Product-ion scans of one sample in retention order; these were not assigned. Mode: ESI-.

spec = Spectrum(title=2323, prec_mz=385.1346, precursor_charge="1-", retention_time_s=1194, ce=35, mz=[339.1470], RelativeIntensity=[100])

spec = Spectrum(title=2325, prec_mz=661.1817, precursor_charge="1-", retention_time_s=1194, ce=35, mz=[630.2825, 471.3348, 629.2555, 472.2457, 586.3226, 585.4792, 568.0858, 644.2813, 620.3505, 567.0067, 513.2304, 514.3168, 602.2563, 643.3363], RelativeIntensity=[100, 79, 45, 39, 37, 29, 23, 23, 18, 15, 15, 13, 11, 10])

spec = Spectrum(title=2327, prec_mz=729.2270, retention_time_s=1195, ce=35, mz=[593.2563, 386.9980, 630.8408, 302.7478, 553.1758, 548.5200], RelativeIntensity=[100, 65, 56, 53, 31, 20])

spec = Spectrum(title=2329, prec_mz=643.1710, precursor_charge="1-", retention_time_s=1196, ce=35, mz=[625.2631, 479.1686, 539.3351, 303.1545, 497.3086, 321.0465, 601.6568, 437.1351, 597.1033, 416.9614, 559.5163, 509.0317, 607.4721, 345.1404], RelativeIntensity=[100, 27, 27, 9, 9, 7, 3, 2, 2, 2, 2, 1, 1, 1])

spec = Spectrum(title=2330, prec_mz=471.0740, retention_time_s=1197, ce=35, mz=[425.0716, 386.9021, 341.2529, 337.2689, 339.0068], RelativeIntensity=[100, 39, 14, 5, 2])

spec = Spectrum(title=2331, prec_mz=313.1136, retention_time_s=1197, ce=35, mz=[267.1851], RelativeIntensity=[100])

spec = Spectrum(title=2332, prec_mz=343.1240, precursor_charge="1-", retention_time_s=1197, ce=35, mz=[298.1463, 300.1987, 266.1426, 269.1871, 180.0515, 319.1006, 256.1363, 222.9781, 196.0789, 284.1418, 188.0970, 300.9329, 256.9315, 326.1532], RelativeIntensity=[100, 7, 7, 5, 4, 4, 3, 2, 2, 2, 2, 1, 1, 1])

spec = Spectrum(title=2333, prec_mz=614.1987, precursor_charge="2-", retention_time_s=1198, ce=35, mz=[542.2366, 570.3442, 480.2151, 440.8612, 482.2510, 522.3014, 550.9596, 478.8326, 569.3403, 404.9470, 391.8597], RelativeIntensity=[100, 83, 66, 58, 46, 44, 39, 29, 23, 22, 11])

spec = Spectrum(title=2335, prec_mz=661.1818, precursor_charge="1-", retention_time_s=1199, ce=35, mz=[629.3132, 471.3186, 585.2748, 643.3388, 513.3057, 619.2654, 601.2431, 567.2869, 453.2483, 495.2792, 411.1091, 553.0582, 541.3758, 568.8560], RelativeIntensity=[100, 72, 37, 32, 18, 15, 11, 11, 10, 7, 4, 3, 2, 2])

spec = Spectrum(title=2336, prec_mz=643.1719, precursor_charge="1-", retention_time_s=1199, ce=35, mz=[625.2100, 539.2526, 479.1138, 321.1005, 303.1154, 497.2151, 217.0545, 393.0576, 434.7001], RelativeIntensity=[100, 33, 20, 8, 7, 4, 3, 2, 2])

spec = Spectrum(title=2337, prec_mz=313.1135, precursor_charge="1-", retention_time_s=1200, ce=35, mz=[267.1053, 268.8251], RelativeIntensity=[100, 1])

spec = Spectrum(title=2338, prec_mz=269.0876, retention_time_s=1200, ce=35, mz=[223.0901, 132.9834, 224.9154, 148.9541, 176.8765, 183.0996, 201.0583, 86.9407, 181.0541, 151.0853, 179.1416, 159.0582], RelativeIntensity=[100, 12, 10, 4, 3, 2, 2, 2, 2, 1, 1, 1])

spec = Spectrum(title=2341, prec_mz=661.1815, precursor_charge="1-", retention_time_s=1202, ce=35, mz=[629.2732, 471.2559, 585.2849, 643.2561, 513.2593, 567.3299, 619.4152, 601.2795, 453.3481, 435.2211, 495.3184, 587.3720, 535.1622, 411.2086], RelativeIntensity=[100, 77, 41, 28, 17, 16, 14, 12, 7, 5, 5, 4, 4, 4])

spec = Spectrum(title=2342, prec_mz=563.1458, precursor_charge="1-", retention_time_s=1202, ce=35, mz=[220.9610, 391.1265, 428.2112, 429.0113, 544.9316, 191.1701, 516.9438, 265.1927, 341.2182, 214.8875, 218.7521, 342.3295, 339.1319, 404.0598], RelativeIntensity=[100, 25, 23, 23, 22, 21, 16, 12, 11, 10, 8, 8, 5, 5])

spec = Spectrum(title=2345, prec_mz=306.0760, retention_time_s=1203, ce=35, mz=[272.0939, 254.1506, 288.1121, 176.9997, 159.9102, 143.0263, 127.9486, 179.0809, 210.1474, 185.1078, 196.9428, 231.1631, 213.0466, 242.1475], RelativeIntensity=[100, 79, 67, 9, 9, 8, 8, 7, 5, 1, 1, 1, 1, 1])

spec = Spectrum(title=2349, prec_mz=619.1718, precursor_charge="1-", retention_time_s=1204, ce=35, mz=[587.3196, 429.2282, 543.2407, 471.2176, 601.2754, 525.3267, 453.2925, 411.2747, 569.2661, 575.3509, 393.3535, 507.1957, 317.0826, 339.2698], RelativeIntensity=[100, 83, 49, 30, 29, 9, 7, 7, 4, 4, 3, 2, 2, 1])

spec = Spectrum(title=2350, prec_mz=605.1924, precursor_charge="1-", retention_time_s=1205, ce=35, mz=[573.2383, 415.2505, 265.1319, 283.1799, 317.1367, 397.2952, 587.4230, 329.0450, 245.0989, 247.0729, 472.2288, 215.1531, 544.3333, 529.2120], RelativeIntensity=[100, 21, 19, 13, 9, 6, 5, 5, 4, 4, 4, 3, 3, 3])

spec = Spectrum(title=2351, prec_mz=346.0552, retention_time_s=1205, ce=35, mz=[211.0223, 150.8769, 312.0341, 193.0030, 309.9990, 223.0130, 327.1854, 271.2054, 327.9991, 300.0637, 311.0839, 143.1235, 138.9460], RelativeIntensity=[100, 9, 6, 5, 4, 3, 3, 3, 3, 3, 2, 1, 1])

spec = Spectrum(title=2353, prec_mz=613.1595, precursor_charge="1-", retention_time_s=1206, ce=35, mz=[306.1598, 569.2356, 347.2093, 484.3948, 539.5086, 338.8442, 596.7247, 469.3916], RelativeIntensity=[100, 66, 44, 16, 13, 13, 9, 7])

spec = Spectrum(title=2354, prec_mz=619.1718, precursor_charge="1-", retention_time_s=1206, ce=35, mz=[587.2172, 429.2281, 543.2332, 471.2062, 601.3515, 525.2851, 411.2266, 453.2414, 575.3919, 317.2440, 569.3209, 457.1903, 507.2060, 393.2297], RelativeIntensity=[100, 87, 51, 29, 25, 10, 7, 4, 3, 3, 3, 2, 2, 2])

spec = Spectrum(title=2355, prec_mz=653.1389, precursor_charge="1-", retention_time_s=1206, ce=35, mz=[346.2000, 306.0325, 211.0918, 288.1898], RelativeIntensity=[100, 17, 2, 1])

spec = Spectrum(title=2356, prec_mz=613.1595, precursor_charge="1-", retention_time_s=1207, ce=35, mz=[306.1883, 421.8597, 307.1654, 347.2055, 582.8780, 595.9744, 570.1790, 199.9427, 326.7971, 522.1823, 480.1967, 267.0931], RelativeIntensity=[100, 81, 70, 60, 32, 29, 22, 21, 21, 17, 11, 11])

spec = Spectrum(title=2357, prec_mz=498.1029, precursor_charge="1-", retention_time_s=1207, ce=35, mz=[480.2368, 191.0417, 439.3070, 303.9929, 454.2467, 393.0484, 246.0233, 288.9597, 229.0960, 262.7171, 277.2797, 383.2521, 368.0096, 418.2732], RelativeIntensity=[100, 89, 61, 56, 23, 18, 14, 10, 8, 7, 6, 6, 5, 5])

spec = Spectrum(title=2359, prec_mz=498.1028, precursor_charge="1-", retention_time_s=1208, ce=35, mz=[190.9583, 439.2870, 480.0526, 462.1545, 478.8625, 480.8929, 454.2567, 393.1544, 411.3085], RelativeIntensity=[100, 34, 29, 16, 15, 10, 10, 8, 6])

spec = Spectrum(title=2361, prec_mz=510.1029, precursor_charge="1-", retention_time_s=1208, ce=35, mz=[306.1522, 203.0486, 317.9706, 272.0730, 491.3098, 359.0208, 299.9885, 185.0938, 209.9725, 466.2742], RelativeIntensity=[100, 18, 9, 7, 5, 5, 3, 1, 1, 1])

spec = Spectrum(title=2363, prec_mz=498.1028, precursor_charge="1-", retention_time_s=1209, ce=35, mz=[439.2183, 203.0624, 481.2325, 370.2462, 191.0960, 456.3425, 367.1618, 463.4341, 403.2409, 395.1030, 323.1086, 280.8567, 318.3596, 407.2401], RelativeIntensity=[100, 46, 18, 14, 12, 10, 10, 10, 10, 9, 9, 8, 6, 5])

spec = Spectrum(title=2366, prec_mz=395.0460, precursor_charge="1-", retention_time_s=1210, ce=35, mz=[366.3138, 349.0532, 212.9384, 305.1844, 377.2379, 308.0824, 333.0964, 140.9443, 191.2162, 324.8365], RelativeIntensity=[100, 63, 58, 35, 29, 26, 21, 21, 19, 14])

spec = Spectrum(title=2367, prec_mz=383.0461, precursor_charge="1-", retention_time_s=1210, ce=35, mz=[341.1950, 323.1399, 191.0685, 337.2381, 221.2668, 264.2539, 159.1683, 339.3982, 176.8957, 281.1755, 252.9511, 241.3038, 148.8224], RelativeIntensity=[100, 97, 40, 19, 14, 11, 9, 8, 8, 6, 6, 5, 4])

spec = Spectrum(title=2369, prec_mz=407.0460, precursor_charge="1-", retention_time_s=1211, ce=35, mz=[303.0520, 389.1440, 233.0899, 203.0781, 275.0989, 306.2466, 198.9175, 285.0669, 345.2812, 370.9881, 192.8090, 251.0378, 346.7656, 190.9919], RelativeIntensity=[100, 89, 35, 32, 12, 4, 3, 3, 3, 3, 2, 2, 2, 2])

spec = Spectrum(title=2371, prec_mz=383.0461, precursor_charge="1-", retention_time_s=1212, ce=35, mz=[191.0384, 341.1307, 365.0556, 251.1785, 323.3546, 163.8308, 157.2012, 159.0101, 160.8808, 253.1086, 139.0932, 339.4141, 363.2031, 279.0180], RelativeIntensity=[100, 88, 32, 12, 10, 8, 7, 7, 5, 4, 4, 4, 4, 3])

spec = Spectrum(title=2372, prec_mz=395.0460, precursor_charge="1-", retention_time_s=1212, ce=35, mz=[191.0400, 351.0222, 359.2541, 172.1457, 349.2529, 377.1138, 241.2702], RelativeIntensity=[100, 85, 83, 40, 36, 32, 20])

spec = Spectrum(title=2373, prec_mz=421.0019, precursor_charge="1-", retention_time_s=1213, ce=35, mz=[190.9811, 173.0158, 403.0507], RelativeIntensity=[100, 2, 2])

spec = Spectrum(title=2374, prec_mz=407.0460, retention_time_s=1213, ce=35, mz=[303.0960, 389.0318, 233.0905, 203.0486, 275.0793, 285.0314, 199.0005, 243.0933, 346.8948, 371.1006, 193.0864, 251.0307], RelativeIntensity=[100, 67, 27, 12, 9, 3, 3, 2, 2, 2, 1, 1])

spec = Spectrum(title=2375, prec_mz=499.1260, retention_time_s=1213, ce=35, mz=[481.0523, 203.0084, 190.9571, 394.9968, 456.0997, 396.0550, 439.1891, 454.5499, 411.4214, 289.2517, 209.1050, 407.2133, 192.1407, 306.8504], RelativeIntensity=[100, 75, 27, 23, 19, 18, 17, 12, 11, 9, 9, 7, 7, 7])

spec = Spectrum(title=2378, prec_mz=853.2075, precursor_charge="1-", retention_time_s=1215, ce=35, mz=[754.7220, 545.3865, 739.9944, 482.7427, 835.5870], RelativeIntensity=[100, 51, 39, 32, 25])

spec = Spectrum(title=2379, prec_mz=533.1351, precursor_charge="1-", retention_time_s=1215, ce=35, mz=[515.2298, 435.0478, 203.1741, 429.1576, 329.3135, 461.1450, 225.2700, 306.1362, 516.3851, 330.1345], RelativeIntensity=[100, 72, 27, 26, 20, 19, 18, 12, 11, 10])

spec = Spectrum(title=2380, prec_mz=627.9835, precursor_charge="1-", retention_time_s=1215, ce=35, mz=[435.9594, 566.2083, 199.8439, 296.2198, 540.4211, 418.3423, 307.0059, 409.8185], RelativeIntensity=[100, 34, 29, 15, 12, 9, 8, 7])

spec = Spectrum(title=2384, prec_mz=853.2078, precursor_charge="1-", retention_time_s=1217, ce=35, mz=[546.0487, 560.4266, 514.8174, 667.2142, 483.3099, 763.0085], RelativeIntensity=[100, 60, 30, 28, 24, 16])

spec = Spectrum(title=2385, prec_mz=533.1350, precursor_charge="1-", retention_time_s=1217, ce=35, mz=[514.8679, 303.4496, 515.9902, 489.4515], RelativeIntensity=[100, 10, 7, 7])

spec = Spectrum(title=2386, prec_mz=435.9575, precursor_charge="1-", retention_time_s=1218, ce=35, mz=[332.0426, 257.9875, 418.0432, 301.9194, 391.9293, 345.7992, 199.9931, 417.3946, 191.0424, 331.3300, 287.8604, 373.8053, 285.7434, 289.8708], RelativeIntensity=[100, 60, 60, 46, 32, 26, 18, 9, 8, 7, 6, 5, 5, 5])

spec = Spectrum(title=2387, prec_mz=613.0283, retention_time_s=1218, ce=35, mz=[421.0128, 577.2063, 402.9963, 594.5457, 295.1875, 478.4470, 317.0220, 273.0307, 404.9326, 305.9408], RelativeIntensity=[100, 3, 3, 2, 2, 2, 1, 1, 1, 1])

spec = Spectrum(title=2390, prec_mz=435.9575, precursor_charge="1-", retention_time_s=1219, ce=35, mz=[331.8934, 418.0580, 257.9915, 301.8705, 391.9052, 345.7657, 199.9313, 287.9283, 417.3935, 285.9225, 243.9107, 329.3275, 213.8735, 373.8069], RelativeIntensity=[100, 63, 60, 41, 38, 20, 14, 7, 7, 6, 5, 4, 4, 4])

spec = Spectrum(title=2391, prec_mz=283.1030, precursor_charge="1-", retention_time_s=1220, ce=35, mz=[237.1378, 268.1397, 249.1707], RelativeIntensity=[100, 3, 1])

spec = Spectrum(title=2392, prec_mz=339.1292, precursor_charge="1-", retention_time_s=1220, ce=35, mz=[207.0260, 161.0317, 293.1443, 112.9993, 233.1837, 125.0276, 100.9863, 158.9677], RelativeIntensity=[100, 10, 4, 3, 2, 1, 1, 1])

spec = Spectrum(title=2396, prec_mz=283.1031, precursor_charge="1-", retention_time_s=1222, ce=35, mz=[237.1434, 268.1321], RelativeIntensity=[100, 1])

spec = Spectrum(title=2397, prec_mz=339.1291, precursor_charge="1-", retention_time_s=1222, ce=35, mz=[207.1073, 160.9530, 293.1552, 232.9545, 100.9919, 124.9805, 158.9369, 113.0177], RelativeIntensity=[100, 8, 3, 2, 1, 1, 1, 1])

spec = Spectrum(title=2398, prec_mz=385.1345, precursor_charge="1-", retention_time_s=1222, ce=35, mz=[340.2184, 339.2759], RelativeIntensity=[100, 10])

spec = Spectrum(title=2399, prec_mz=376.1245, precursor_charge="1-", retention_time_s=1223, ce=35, mz=[330.1441, 340.2328, 358.0820, 331.9013, 272.1622, 190.9918, 214.1260, 204.2245, 316.0398, 225.8586, 245.0448, 244.0892, 345.8598, 286.0080], RelativeIntensity=[100, 43, 19, 18, 15, 14, 12, 7, 7, 6, 5, 4, 3, 3])

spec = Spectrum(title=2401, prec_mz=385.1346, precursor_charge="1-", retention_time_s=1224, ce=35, mz=[340.2825, 339.2622], RelativeIntensity=[100, 10])

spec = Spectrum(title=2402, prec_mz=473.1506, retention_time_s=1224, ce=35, mz=[427.2296, 455.1559, 455.8424, 132.9501, 426.5160, 387.2129, 400.9700, 437.3077, 311.1929, 429.2135, 217.1797, 299.0455, 429.9381, 268.9833], RelativeIntensity=[100, 61, 57, 44, 42, 24, 20, 19, 19, 16, 15, 15, 15, 14])

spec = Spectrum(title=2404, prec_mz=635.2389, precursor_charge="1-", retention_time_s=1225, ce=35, mz=[443.1478, 295.1198, 460.2877, 445.0602, 514.1479, 615.2595, 411.2199, 393.0378, 504.0842, 517.0467, 504.7318], RelativeIntensity=[100, 89, 11, 9, 8, 5, 4, 3, 2, 2, 1])

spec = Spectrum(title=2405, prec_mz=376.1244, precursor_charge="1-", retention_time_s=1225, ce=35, mz=[330.2241, 340.2232, 332.1160, 358.1500, 272.1952, 301.1245, 191.0549, 306.1288, 203.1761, 290.0269, 241.9794, 344.1232, 270.0498, 154.8330], RelativeIntensity=[100, 68, 62, 43, 33, 16, 15, 13, 13, 13, 13, 11, 11, 10])

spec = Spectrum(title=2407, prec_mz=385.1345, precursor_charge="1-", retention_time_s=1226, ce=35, mz=[339.2219], RelativeIntensity=[100])

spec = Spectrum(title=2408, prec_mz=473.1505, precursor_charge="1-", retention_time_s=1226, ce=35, mz=[427.2024, 295.1290, 454.8278, 429.4088, 453.4666, 310.8878, 132.9875, 341.1093, 382.9311, 269.0273, 364.9133, 386.9019, 344.9254, 430.0143], RelativeIntensity=[100, 22, 21, 17, 17, 16, 15, 12, 10, 7, 6, 6, 4, 4])

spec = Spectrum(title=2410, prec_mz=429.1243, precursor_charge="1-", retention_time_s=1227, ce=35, mz=[383.1700, 339.1740, 341.2453, 411.0159, 357.1335, 346.8814], RelativeIntensity=[100, 16, 7, 2, 1, 1])

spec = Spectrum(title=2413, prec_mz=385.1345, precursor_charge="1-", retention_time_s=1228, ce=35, mz=[339.1820], RelativeIntensity=[100])

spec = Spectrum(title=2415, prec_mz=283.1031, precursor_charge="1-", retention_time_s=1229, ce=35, mz=[238.0874, 237.1601, 265.9882, 269.0992], RelativeIntensity=[100, 18, 1, 1])

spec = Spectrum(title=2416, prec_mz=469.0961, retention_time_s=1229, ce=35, mz=[422.8962, 385.0509, 339.2301, 306.3186, 364.9543, 393.2888, 347.2358, 216.8709, 307.1805, 383.2616, 420.9929, 195.0375, 381.0069, 353.2265], RelativeIntensity=[100, 83, 30, 19, 14, 14, 6, 6, 6, 4, 4, 4, 4, 3])

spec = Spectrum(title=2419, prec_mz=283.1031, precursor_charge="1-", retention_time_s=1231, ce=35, mz=[238.1451, 237.0691, 239.8737, 265.2181, 269.1974], RelativeIntensity=[100, 17, 2, 1, 1])

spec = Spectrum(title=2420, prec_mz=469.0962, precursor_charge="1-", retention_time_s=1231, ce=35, mz=[385.0208, 423.0321, 339.1337, 451.1100, 306.0716, 307.1306, 393.1941, 335.1006, 276.9827, 407.3814, 320.0445, 376.9503, 362.2636, 364.9147], RelativeIntensity=[100, 83, 32, 14, 12, 9, 8, 6, 5, 4, 4, 4, 4, 4])

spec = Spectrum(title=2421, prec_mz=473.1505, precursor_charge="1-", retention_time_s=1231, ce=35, mz=[457.0202, 429.1894, 371.1845, 431.2765, 439.0959, 341.3507, 413.1302, 383.3946, 340.6884, 382.7855, 458.3806, 456.2364, 325.0160, 415.2896], RelativeIntensity=[100, 80, 38, 21, 21, 19, 17, 14, 13, 13, 11, 10, 9, 9])

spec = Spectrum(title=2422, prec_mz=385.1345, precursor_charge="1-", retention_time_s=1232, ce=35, mz=[341.1639, 340.2550, 339.3436, 225.0800], RelativeIntensity=[100, 29, 5, 1])

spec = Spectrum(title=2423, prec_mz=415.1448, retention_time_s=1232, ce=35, mz=[369.1909, 339.3081, 331.3439, 271.2546, 329.1029, 355.3241, 330.2257], RelativeIntensity=[100, 24, 3, 2, 2, 1, 1])

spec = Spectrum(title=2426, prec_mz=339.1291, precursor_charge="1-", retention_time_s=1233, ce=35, mz=[207.0717, 208.1167, 161.0087, 161.9356, 101.0312, 125.1278, 233.0993, 112.8790, 293.2107, 294.1766], RelativeIntensity=[100, 59, 8, 4, 2, 2, 2, 1, 1, 1])

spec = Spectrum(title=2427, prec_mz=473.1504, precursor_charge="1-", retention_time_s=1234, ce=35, mz=[429.1813, 457.0266, 383.2264, 413.1830, 341.3735, 339.1664, 237.0555, 455.2433, 385.3555, 295.1666, 343.2610, 410.8145, 134.9330, 431.3131], RelativeIntensity=[100, 67, 59, 56, 46, 45, 28, 25, 23, 18, 14, 12, 11, 8])

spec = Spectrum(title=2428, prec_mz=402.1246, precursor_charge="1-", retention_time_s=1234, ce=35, mz=[356.1025, 384.1930, 317.9138, 385.1346, 256.8277, 304.2353, 358.2167, 190.9819, 155.0067, 250.0626, 257.9998, 218.0369, 234.0843, 246.9217], RelativeIntensity=[100, 38, 18, 12, 12, 9, 9, 8, 6, 5, 4, 4, 3, 3])

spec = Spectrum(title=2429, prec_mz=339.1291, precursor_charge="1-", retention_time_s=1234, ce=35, mz=[179.0032, 208.0642, 207.0858, 209.0885, 161.0320, 143.0663, 294.9888, 112.9197, 323.1310, 131.0199, 294.1459, 118.9224, 100.9488, 162.0615], RelativeIntensity=[100, 71, 65, 59, 23, 19, 18, 13, 12, 7, 6, 6, 5, 5])

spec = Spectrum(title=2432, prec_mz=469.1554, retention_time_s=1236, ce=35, mz=[385.1021, 423.1207, 339.2109, 422.4908, 306.0459, 393.1140, 160.1695, 172.0447, 248.8593, 451.2028, 424.1355, 297.0688, 319.1559, 450.1624], RelativeIntensity=[100, 88, 69, 20, 7, 4, 3, 3, 2, 2, 2, 2, 2, 2])

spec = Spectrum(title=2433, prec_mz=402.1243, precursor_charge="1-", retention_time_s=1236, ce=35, mz=[356.0338, 383.9030, 182.0680, 270.8091, 318.0732, 190.9277, 298.3140, 192.0378, 287.2470, 382.8206, 133.8639, 358.1711, 367.3224, 206.2103], RelativeIntensity=[100, 35, 30, 27, 24, 19, 13, 13, 10, 10, 9, 9, 9, 8])

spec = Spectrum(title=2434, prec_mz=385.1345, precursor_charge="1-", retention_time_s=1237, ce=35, mz=[341.2827, 225.0588, 152.9624], RelativeIntensity=[100, 2, 1])

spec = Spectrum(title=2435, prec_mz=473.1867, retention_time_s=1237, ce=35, mz=[427.0134, 455.3119, 133.0343, 453.2585, 455.9442, 429.0603, 310.9294, 370.8058, 383.1443, 295.2567, 389.1618, 353.2479, 342.1628, 387.2807], RelativeIntensity=[100, 57, 44, 20, 17, 12, 11, 10, 9, 9, 6, 5, 5, 5])

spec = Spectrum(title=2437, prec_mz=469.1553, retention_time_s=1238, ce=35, mz=[423.0858, 385.0948, 339.2180, 422.3777, 425.0577, 450.9346, 337.3318, 216.9102, 307.1883, 370.1052, 393.0568, 371.2188, 381.0645, 241.2067], RelativeIntensity=[100, 93, 81, 15, 6, 5, 4, 2, 2, 2, 2, 2, 2, 2])

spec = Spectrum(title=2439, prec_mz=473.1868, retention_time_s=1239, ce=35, mz=[455.2355, 427.1565, 353.1689, 203.0602, 133.0193, 342.2176, 453.3044, 401.2727, 343.1479, 387.1256, 383.3616, 389.1239, 341.2690, 380.9579], RelativeIntensity=[100, 90, 33, 27, 27, 23, 20, 19, 18, 18, 13, 10, 6, 6])

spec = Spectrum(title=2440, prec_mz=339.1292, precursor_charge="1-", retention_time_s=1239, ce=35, mz=[207.0644, 208.0689, 160.9268, 233.0248, 113.0222, 162.0516, 293.1873, 101.0175, 125.0213, 294.1424], RelativeIntensity=[100, 34, 8, 2, 2, 2, 2, 1, 1, 1])

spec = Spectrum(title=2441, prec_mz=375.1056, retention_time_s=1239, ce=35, mz=[339.2932, 203.0692, 331.0478, 242.9893, 287.1320, 199.8554, 357.0870, 224.8550, 329.0375], RelativeIntensity=[100, 6, 3, 3, 3, 2, 2, 1, 1])

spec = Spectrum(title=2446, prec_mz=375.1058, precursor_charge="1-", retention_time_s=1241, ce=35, mz=[339.1771, 331.0062, 286.8572, 203.1617, 271.1094, 132.9505, 225.1284], RelativeIntensity=[100, 5, 2, 2, 2, 1, 1])

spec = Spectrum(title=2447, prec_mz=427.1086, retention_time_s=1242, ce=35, mz=[383.2185, 339.2125, 381.2037, 341.3449, 409.2454, 329.1806, 342.1910], RelativeIntensity=[100, 7, 5, 4, 3, 2, 1])

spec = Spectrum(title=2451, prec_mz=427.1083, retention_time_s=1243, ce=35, mz=[383.1733, 339.2582, 381.2269, 409.2392, 329.0845, 341.2202], RelativeIntensity=[100, 16, 6, 4, 1, 1])

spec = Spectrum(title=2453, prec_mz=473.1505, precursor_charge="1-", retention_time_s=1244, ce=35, mz=[455.9198, 427.7989, 304.3756, 411.3556, 454.4067, 429.1101, 383.9809, 191.1867, 269.1052, 279.8986, 342.9575, 324.1613, 309.2896, 430.1362], RelativeIntensity=[100, 30, 29, 23, 13, 12, 11, 8, 8, 7, 7, 6, 5, 4])

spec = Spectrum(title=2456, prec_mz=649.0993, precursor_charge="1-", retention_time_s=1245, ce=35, mz=[342.1244, 344.1342, 520.1938, 376.1124, 631.1180, 310.1743, 252.0829, 338.0792, 266.1528, 632.0982, 235.0383, 306.0981, 615.3272, 292.1163], RelativeIntensity=[100, 71, 58, 57, 46, 18, 9, 6, 5, 4, 4, 3, 3, 3])

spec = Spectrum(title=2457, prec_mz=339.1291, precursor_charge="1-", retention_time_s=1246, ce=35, mz=[208.0816, 207.1051, 179.0044, 209.1153, 160.9590, 112.9321, 142.9485, 295.2530, 119.0578, 162.0226, 130.9602, 163.0684, 323.1373, 280.9202], RelativeIntensity=[100, 95, 39, 37, 18, 9, 9, 8, 7, 5, 4, 4, 3, 3])

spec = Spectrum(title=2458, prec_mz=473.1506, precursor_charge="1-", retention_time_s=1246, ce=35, mz=[430.1895, 388.0952, 384.3155, 381.4089, 438.5260, 455.0939, 414.0036, 454.1529, 367.3731, 428.2385, 456.0153, 389.9068, 427.2649, 132.9768], RelativeIntensity=[100, 76, 72, 44, 43, 40, 39, 35, 34, 32, 31, 26, 18, 17])

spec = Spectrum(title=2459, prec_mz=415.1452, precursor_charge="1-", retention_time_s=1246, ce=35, mz=[339.0820, 369.3708, 397.1421, 244.0925, 368.7621, 353.1855, 342.9727, 323.0097, 285.1418, 372.1961, 371.1978, 324.9689, 339.7366, 359.3568], RelativeIntensity=[100, 92, 10, 8, 8, 5, 5, 4, 4, 3, 3, 3, 3, 2])

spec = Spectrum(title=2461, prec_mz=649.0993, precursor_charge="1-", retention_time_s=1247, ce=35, mz=[342.0439, 344.1729, 520.1302, 376.1677, 631.2269, 310.1041, 252.1446, 305.9808, 338.0710, 292.1929, 272.0876, 235.0830, 269.0885, 324.0168], RelativeIntensity=[100, 55, 52, 47, 32, 18, 6, 5, 4, 4, 4, 4, 2, 2])

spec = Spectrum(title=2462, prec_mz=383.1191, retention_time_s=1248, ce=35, mz=[365.1540, 207.0971, 112.9577, 323.0623, 341.2592, 174.9639, 321.1973, 161.0394, 156.9199, 265.1642, 347.3080, 269.0999, 125.0534, 277.0679], RelativeIntensity=[100, 66, 58, 46, 36, 34, 26, 17, 12, 7, 7, 7, 6, 5])

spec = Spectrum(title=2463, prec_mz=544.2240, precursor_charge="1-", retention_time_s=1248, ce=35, mz=[204.2170, 424.2148, 524.0323, 429.4703, 527.2487, 319.2504, 410.2059, 453.0056, 192.1723, 488.2327, 302.1400, 224.0610, 454.1940, 526.5919], RelativeIntensity=[100, 82, 68, 53, 50, 45, 41, 38, 37, 37, 37, 27, 22, 18])

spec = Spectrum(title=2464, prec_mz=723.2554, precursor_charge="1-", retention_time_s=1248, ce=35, mz=[383.2814, 703.4698, 619.2272, 705.3244, 686.5274, 441.1356, 484.5007, 589.6260, 380.9765, 681.0668, 663.2094, 593.3726, 382.0360, 514.9212], RelativeIntensity=[100, 64, 19, 9, 8, 8, 8, 7, 7, 6, 6, 5, 4, 4])

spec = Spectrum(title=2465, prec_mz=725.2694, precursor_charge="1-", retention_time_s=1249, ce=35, mz=[383.1620, 635.2672, 385.0822, 611.1909, 705.4777, 503.2045, 344.1694, 678.9902, 554.6855, 704.0778, 575.5155, 310.3064, 441.2316, 593.3040], RelativeIntensity=[100, 32, 17, 11, 8, 8, 7, 5, 5, 4, 3, 2, 2, 2])

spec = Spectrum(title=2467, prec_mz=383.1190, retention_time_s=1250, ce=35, mz=[365.2579, 207.1241, 323.1873, 112.8640, 175.0640, 321.2347, 341.0786, 156.9247, 347.3065, 161.0053, 159.1407, 128.8940, 265.1125, 173.0554], RelativeIntensity=[100, 80, 69, 40, 39, 27, 20, 16, 12, 12, 8, 6, 5, 5])

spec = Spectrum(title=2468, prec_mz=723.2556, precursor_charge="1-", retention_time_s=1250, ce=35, mz=[383.2380, 703.4406, 705.0313, 591.1818, 619.3326, 559.3391, 345.2036, 361.2439, 679.1213, 415.8196, 589.1225], RelativeIntensity=[100, 30, 7, 4, 3, 3, 2, 2, 2, 2, 1])

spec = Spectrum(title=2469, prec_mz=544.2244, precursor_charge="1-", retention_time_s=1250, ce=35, mz=[204.2230, 413.3056, 381.9626, 526.1865, 527.3792, 499.4471, 429.3498, 395.0571, 261.9747, 498.4566, 509.2761, 279.2175, 415.3420, 460.3401], RelativeIntensity=[100, 30, 22, 15, 14, 14, 8, 8, 7, 7, 6, 6, 5, 5])

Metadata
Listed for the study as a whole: Petroselinum crispum, blank sample
Acquired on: LTQ-FT (Thermo Fisher Scientific)
Run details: cultivar: Paramount; organism: Petroselinum crispum; treatment: cultivation shelf grown; tissue: shoot
Project: LC-MS analysis of parsley
